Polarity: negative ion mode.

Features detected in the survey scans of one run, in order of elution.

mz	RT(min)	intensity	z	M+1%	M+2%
637.532	17.36	2.0e1	-	-	-
665.547	17.36	1.7e1	-	-	-
953.642	17.37	4.4e1	-	-	-
168.838	17.37	3.5e1	-	-	-
895.640	17.37	3.2e1	-	-	-
118.899	17.37	3.1e1	-	-	-
792.581	17.37	2.4e1	-	-	-
756.581	17.37	2.2e1	-	-	-
588.522	17.37	1.9e1	-	-	-
925.656	17.38	5.6e1	-	-	-
496.328	17.38	3.7e1	-	-	-
972.667	17.38	2.7e1	-	-	-
694.529	17.38	2.6e1	-	-	-
757.582	17.38	2.4e1	-	-	-
153.869	17.38	2.1e1	-	-	-
946.676	17.39	5.6e1	-	-	-
1028.674	17.39	4.7e1	-	-	-
828.591	17.39	4.4e1	-	-	-
949.656	17.39	4.2e1	1	59	-
806.606	17.39	3.6e1	-	-	-
941.618	17.39	3.1e1	-	-	-
234.820	17.39	2.9e1	-	-	-
1015.584	17.39	2.8e1	-	-	-
948.660	17.39	2.8e1	-	-	-
825.596	17.39	2.8e1	-	-	-
749.578	17.39	2.4e1	-	-	-
174.825	17.39	2.3e1	-	-	-
692.525	17.39	2.3e1	-	-	-
219.843	17.39	2.2e1	-	-	-
878.618	17.39	2.1e1	-	-	-
167.841	17.39	1.8e1	-	-	-
993.707	17.39	6.0e1	-	-	-
957.669	17.39	5.7e1	-	-	-
667.511	17.39	5.6e1	-	-	-
117.922	17.39	4.8e1	-	-	-
164.838	17.39	3.9e1	-	-	-
804.566	17.39	3.8e1	-	-	-
726.548	17.39	3.7e1	-	-	-
940.676	17.39	3.6e1	-	-	-
692.539	17.39	3.5e1	-	-	-
